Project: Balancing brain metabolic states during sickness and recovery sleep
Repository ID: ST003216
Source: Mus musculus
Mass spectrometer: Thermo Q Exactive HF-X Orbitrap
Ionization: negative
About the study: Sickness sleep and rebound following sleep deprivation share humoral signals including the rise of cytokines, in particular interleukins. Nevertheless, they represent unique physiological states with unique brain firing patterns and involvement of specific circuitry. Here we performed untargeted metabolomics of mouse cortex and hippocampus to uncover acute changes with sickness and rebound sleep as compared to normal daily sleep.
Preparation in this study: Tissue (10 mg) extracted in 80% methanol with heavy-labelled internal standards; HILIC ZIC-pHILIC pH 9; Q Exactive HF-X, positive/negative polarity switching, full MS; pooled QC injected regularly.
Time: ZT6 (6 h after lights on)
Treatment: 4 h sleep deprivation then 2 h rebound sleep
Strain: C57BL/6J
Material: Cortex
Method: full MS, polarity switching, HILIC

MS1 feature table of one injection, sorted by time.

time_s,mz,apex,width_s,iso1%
96,524.2779,4.1e6,12,29
96,226.1811,1.3e6,10,16
96,312.2542,8.6e5,14,29
96,789.5771,5.2e5,19,50
96,153.0919,3.3e5,10,-
96,111.0450,3.2e5,28,-
96,163.0763,2.8e5,17,-
96,125.0970,2.7e5,30,-
97,212.1654,5.2e5,10,-
97,791.5930,4.7e5,17,45
97,464.3142,4.2e5,13,-
97,193.0868,2.8e5,32,-
98,93.0344,3.7e6,10,-
98,112.9854,2.8e6,12,-
98,109.0405,1.2e6,6,-
98,185.0276,1.1e6,10,-
98,215.1105,7.2e5,9,-
98,528.3091,4.6e5,16,41
98,110.0358,2.9e5,16,-
98,225.1131,2.7e5,16,-
99,500.2782,1.8e6,12,28
99,107.0362,1.5e6,4,-
99,480.3093,1.4e6,13,27
99,132.0565,1.2e6,4,-
99,171.1025,1.2e6,21,-
99,163.0623,9.6e5,4,-
99,462.2989,9.4e5,13,26
99,99.0450,5.8e5,22,-
99,241.0845,5.3e5,6,-
99,214.0542,3.6e5,8,-
99,431.2283,3.1e5,8,-
101,478.2936,1.6e6,12,28
101,228.1603,6.8e5,6,-
101,113.0607,5.5e5,17,-
101,241.1080,4.8e5,12,-
101,344.2439,3.7e5,10,-
102,436.2830,4.9e5,10,24
102,155.0712,4.4e5,19,-
103,452.2781,1.5e6,10,28
103,300.1814,1.5e6,8,15
103,357.2029,1.1e6,8,-
103,199.7694,4.6e5,10,34
103,463.2829,4.4e5,9,-
103,283.2762,3.7e5,8,-
104,129.0919,2.5e6,9,-
104,584.3573,1.7e6,8,26
104,437.2670,1.3e6,9,22
104,170.1185,4.9e5,8,-
104,149.0606,4.8e5,10,-
104,483.1160,4.3e5,16,-
104,604.3260,3.6e5,9,-
104,137.0242,3.2e5,12,-
104,300.1576,2.7e5,9,-
105,582.3413,2.2e6,9,34
105,157.0868,8.4e5,15,-
105,91.0300,8.3e5,4,-
105,105.0457,3.9e5,13,-
105,520.3407,3.4e5,8,-
105,166.0509,3.0e5,41,-
106,254.1162,2.0e6,6,-
106,214.1448,8.6e5,6,-
106,131.0712,7.0e5,7,-
106,171.0120,5.7e5,4,-
106,461.2673,5.1e5,8,-
106,208.1028,3.7e5,6,-
106,180.0192,3.0e5,7,-
107,128.0352,4.0e6,18,-
107,494.3251,1.7e6,6,26
107,464.2779,9.8e5,6,17
107,185.0817,5.1e5,21,-
107,468.2491,4.4e5,6,-
107,293.1499,3.9e5,4,-
107,152.9957,3.8e5,9,-
108,117.0556,3.9e6,3,-
108,85.0294,3.2e6,4,-
108,73.0294,2.2e6,57,-
108,186.1134,1.0e6,3,-
108,135.0450,8.5e5,6,-
108,143.0712,8.2e5,10,-
108,172.1342,7.5e5,3,-
108,245.1029,6.6e5,7,-
108,124.0515,5.6e5,11,-
108,236.1056,5.4e5,8,-
108,159.0660,5.2e5,13,-
108,231.0873,5.0e5,4,-
108,172.0978,4.8e5,7,-
108,215.0922,4.8e5,13,-
108,157.0504,4.6e5,4,-
108,297.1342,4.4e5,4,-
108,170.0821,4.3e5,6,-
108,187.0610,3.9e5,6,-
108,201.0767,3.9e5,8,-
108,139.0399,3.7e5,12,-
108,185.0454,3.5e5,7,-
108,199.0611,3.5e5,8,-
108,159.1025,3.2e5,6,-
108,271.1188,3.1e5,16,-
108,217.1080,2.9e5,6,-
108,255.0876,2.9e5,11,-
108,97.0658,2.9e5,3,-
108,287.1133,2.7e5,7,-
108,99.0086,2.7e5,17,-
110,123.0215,1.8e6,3,-
110,123.0562,1.4e6,6,-
110,78.9590,1.1e6,16,-
110,103.0400,9.5e5,6,-
110,244.1188,8.4e5,13,-
110,173.0453,7.0e5,4,-
110,201.1131,6.4e5,4,-
110,306.0763,6.2e5,12,-
110,156.0665,4.9e5,4,-
110,143.0348,4.7e5,6,-
110,137.0355,4.2e5,7,-
110,130.0508,3.7e5,7,-
110,226.1084,3.1e5,6,-
111,169.0981,3.6e6,4,8
111,107.0362,3.5e6,4,-
111,132.0566,2.0e6,4,-
111,121.0518,1.3e6,4,-
111,163.0624,1.2e6,4,-
111,145.0519,1.0e6,6,-
111,148.0515,7.7e5,6,-
111,187.0974,7.7e5,7,-
111,133.0518,7.3e5,6,-
111,87.0087,7.2e5,9,-
111,131.0361,6.6e5,3,-
111,134.0359,6.6e5,10,-
111,157.0519,5.8e5,3,-
111,136.0514,5.7e5,6,-
111,177.0780,5.5e5,7,-
111,122.0358,5.3e5,4,-
111,120.0565,4.9e5,26,-
111,118.0409,4.9e5,9,-
111,202.0386,4.8e5,4,-
111,108.0203,4.8e5,4,-
111,175.0624,4.3e5,7,-
111,150.0671,4.3e5,10,-
111,162.0672,3.4e5,7,-
111,146.0457,3.2e5,9,-
111,173.0824,2.9e5,8,-
111,135.0675,2.7e5,7,-
112,188.0927,1.9e6,6,8
112,116.9284,1.0e6,8,-
112,237.0914,5.5e5,4,-
112,86.9746,4.5e5,11,-
113,96.9695,2.2e6,15,-
113,156.9459,1.5e6,9,-
113,102.0559,1.0e6,18,-
113,147.0297,4.2e5,15,-
113,140.0715,3.9e5,15,-
114,123.0215,3.8e6,8,3
114,170.9967,1.2e6,9,-
114,242.1033,6.0e5,11,15
114,234.9233,5.1e5,9,-
114,139.0164,3.0e5,16,-
115,138.0195,3.5e6,31,-
115,143.1076,2.8e6,7,-
115,189.0768,3.0e5,12,-
116,93.0345,3.5e6,18,-
116,171.0661,7.5e5,10,-
116,75.0032,5.8e5,3,-
117,377.1417,4.4e5,24,-
120,77.0129,2.7e6,4,-
123,248.9730,3.1e5,28,-
123,166.0509,3.0e5,31,-
124,73.0295,1.9e6,9,-
124,172.9577,6.2e5,17,-
129,101.0606,4.1e6,9,-
129,93.0344,3.7e6,7,-
129,107.9339,2.8e5,16,-
130,219.1752,3.1e6,99,-
131,138.0194,3.5e6,6,-
132,75.0139,4.3e6,7,7
132,84.0090,2.0e6,46,-
132,75.0203,1.3e6,13,-
132,105.9357,4.9e5,16,-
132,123.9018,4.4e5,24,-
134,157.1231,4.1e6,16,-
134,138.0194,3.5e6,16,-
134,73.0295,2.1e6,12,5
135,87.0450,3.4e6,11,-
136,93.0344,3.5e6,6,-
136,75.0047,1.7e6,9,-
136,179.0113,1.4e6,39,-
136,114.9361,7.5e5,27,-
136,108.9960,4.6e5,30,-
138,74.9968,1.1e6,4,-
139,121.0293,3.8e6,26,-
139,87.0450,3.2e6,9,-
141,89.0243,2.4e6,16,-
141,106.0408,1.0e6,4,-
141,74.9970,8.7e5,9,-
143,135.9708,4.6e5,36,-
144,128.0352,4.1e6,8,-
144,143.1075,3.0e6,6,-
144,73.0295,1.7e6,7,-
145,157.1232,3.9e6,10,-
145,83.0250,1.0e6,8,-
145,109.0405,7.5e5,8,-
145,91.0300,4.7e5,6,-
147,93.0344,3.5e6,17,-
147,129.0919,2.4e6,10,-
148,138.0194,3.2e6,8,-
148,89.0243,2.7e6,4,-
149,73.0295,2.1e6,33,5
150,75.0140,2.3e6,9,-
152,83.0250,3.2e6,3,-
152,91.0300,1.7e6,4,-
152,82.0409,1.4e6,4,-
152,92.0253,1.3e6,4,-
152,133.0517,9.8e5,4,-
152,120.0565,8.3e5,4,-
152,136.0513,7.4e5,4,-
152,105.0456,7.4e5,4,-
152,163.0623,6.8e5,4,-
152,97.0405,6.4e5,4,-
152,121.0517,5.9e5,6,-
152,147.0674,4.4e5,7,-
152,138.0670,4.2e5,7,-
152,122.0357,3.9e5,7,-
153,89.0243,3.9e6,4,-
154,157.1232,3.5e6,8,-
154,75.0137,3.1e6,8,2
154,84.0090,1.4e6,93,-
154,150.0040,4.4e5,8,-
156,75.0040,1.8e6,6,-
157,100.0403,4.1e5,51,-
158,107.0443,1.3e6,7,-
158,147.0675,8.0e5,4,-
158,66.0097,4.3e5,6,-
159,253.2171,4.5e5,75,-
159,115.0035,4.0e5,14,-
161,115.0764,4.1e6,10,-
161,130.9440,6.4e5,8,-
161,115.9206,5.0e5,9,-
162,91.0301,2.7e6,6,-
162,75.0038,5.8e5,7,-
163,133.0518,1.7e6,14,-
163,147.0675,1.1e6,12,-
163,157.0518,8.3e5,6,-
163,159.0676,8.2e5,7,-
163,140.0464,2.6e5,28,-
165,87.0087,1.5e6,14,-
165,66.0097,8.3e5,5,-
167,293.1794,2.7e5,21,-
168,91.0301,2.8e6,5,-
168,248.5816,5.7e5,20,-
168,279.1634,4.9e5,21,14
169,154.0872,1.1e6,34,-
169,239.1400,5.2e5,35,-
171,109.0406,4.3e6,14,7
171,126.0307,9.2e5,45,-
171,241.0721,8.6e5,18,-
171,135.0311,4.1e5,12,-
172,248.0799,2.3e6,19,-
172,311.1685,9.6e5,27,-
172,116.9284,8.3e5,25,-
172,116.9343,5.0e5,28,-
172,339.1996,3.3e5,25,-
172,150.0307,3.2e5,22,-
174,133.9916,3.6e6,6,-
174,92.0254,3.4e6,17,-
174,163.0624,2.5e6,11,6
174,136.0514,2.3e6,11,6
174,148.0515,1.7e6,10,7
174,111.0562,1.6e6,7,-
174,159.0674,1.6e6,9,-
174,124.0515,1.5e6,22,-
174,122.0358,1.4e6,11,-
174,68.0141,1.4e6,8,-
174,138.0671,1.3e6,11,-
174,150.0671,1.3e6,11,-
174,81.0458,1.2e6,19,-
174,107.0250,1.1e6,12,-
174,76.9880,1.1e6,6,-
174,82.0298,1.0e6,17,-
174,135.0675,1.0e6,12,-
174,97.0406,1.0e6,11,-
174,104.0254,9.9e5,8,-
174,99.0199,9.6e5,17,-
174,175.0624,9.6e5,9,-
174,95.0250,9.5e5,19,-
174,162.0784,9.2e5,15,-
174,134.0722,8.7e5,17,-
174,69.0094,8.6e5,12,-
174,65.9984,7.8e5,4,-
174,162.0672,7.7e5,12,-
174,123.0675,6.9e5,11,-
174,108.0202,6.8e5,17,-
174,149.0467,6.5e5,17,-
174,106.0326,6.5e5,4,-
174,93.0093,5.5e5,12,-
174,114.0195,5.1e5,25,-
174,98.0246,5.1e5,38,-
174,80.0254,4.9e5,7,-
174,160.0624,4.5e5,10,-
174,204.0889,4.5e5,16,-
174,158.0468,4.4e5,10,-
174,202.0733,4.1e5,13,-
174,524.2782,4.1e5,18,28
174,165.0780,4.0e5,13,-
174,80.9651,3.8e5,22,-
174,110.0246,3.6e5,22,-
174,67.0301,3.5e5,10,-
174,146.0358,3.3e5,21,-
174,98.0359,3.3e5,10,-
174,164.0827,3.2e5,25,-
174,97.0042,3.1e5,11,-
174,138.0307,3.1e5,22,-
174,117.0205,3.0e5,9,-
174,152.0464,3.0e5,22,-
174,96.0090,2.8e5,28,-
174,84.0203,2.7e5,15,-
174,151.0624,2.6e5,21,-
175,145.0518,4.3e6,8,8
175,132.0566,3.3e6,11,6
175,120.0566,2.9e6,17,-
175,131.0361,2.4e6,11,-
175,121.0518,2.3e6,12,-
175,105.0457,1.9e6,11,-
175,123.0562,1.6e6,11,-
175,134.0358,1.5e6,19,7
175,118.0409,1.5e6,11,-
175,171.0676,1.4e6,8,-
175,110.0358,1.4e6,17,-
175,265.1477,1.4e6,33,-
175,172.0628,1.3e6,9,10
175,325.1840,8.9e5,26,18
175,177.0780,8.9e5,15,-
175,213.0893,8.4e5,9,-
175,96.0566,8.0e5,16,-
175,108.0566,7.7e5,11,-
175,161.0831,7.4e5,11,-
175,146.0722,6.8e5,10,-
175,189.0781,6.5e5,13,-
175,144.0566,6.4e5,12,-
175,190.0542,6.4e5,9,-
175,174.0783,5.9e5,10,-
175,200.0941,5.6e5,11,-
175,90.0097,5.5e5,9,-
175,161.0465,4.9e5,12,-
175,136.9912,4.9e5,6,-
175,148.0627,4.8e5,12,-
175,216.0889,3.9e5,16,-
175,201.0892,3.9e5,10,-
175,119.0613,3.7e5,15,-
175,188.0939,3.5e5,8,-
175,135.0562,3.1e5,10,-
175,160.0515,3.0e5,12,-
175,275.1686,2.7e5,18,-
176,208.0647,3.5e6,6,-
176,135.9449,3.4e6,18,3
176,87.0086,3.0e6,11,-
176,130.0409,2.2e6,8,6
176,147.0674,2.1e6,6,-
176,121.0406,1.8e6,25,-
176,186.0784,1.7e6,8,-
176,112.9855,1.5e6,13,-
176,157.0518,1.4e6,8,7
176,114.9361,1.1e6,22,-
176,173.0830,8.3e5,7,-
176,116.0253,8.1e5,9,-
176,198.0783,7.9e5,9,-
176,241.9961,5.4e5,4,-
176,225.0891,5.4e5,10,-
176,478.2938,5.3e5,7,28
176,184.0627,5.0e5,7,-
176,297.1527,4.8e5,26,-
176,212.0941,3.5e5,13,-
176,227.1048,3.2e5,10,-
176,210.0784,3.1e5,7,-
176,500.2782,3.1e5,9,-
176,183.0673,3.0e5,10,-
176,158.0722,2.8e5,10,-
177,452.2782,1.1e6,6,-
177,308.1630,6.9e5,4,-
177,582.3416,6.2e5,4,-
177,480.3093,4.8e5,8,-
177,190.0733,4.7e5,16,-
177,451.0900,4.7e5,6,-
177,133.0406,3.6e5,11,-
177,112.9991,3.0e5,21,-
178,143.0348,4.1e6,4,-
178,556.3255,3.8e6,4,30
178,409.2358,3.1e6,4,19
178,321.1552,2.9e6,3,-
178,469.1003,2.6e6,4,18
178,122.0439,2.4e6,3,8
178,129.0556,2.0e6,4,-
178,137.0355,1.6e6,3,-
178,133.0505,1.6e6,3,-
178,435.2514,1.5e6,4,-
178,99.0086,1.5e6,4,-
178,359.0300,1.4e6,4,-
178,180.0334,1.2e6,3,-
178,226.1083,1.1e6,4,-
178,329.0195,1.1e6,4,-
178,131.0348,8.3e5,6,-
178,122.0722,8.1e5,4,-
178,170.0821,8.0e5,3,-
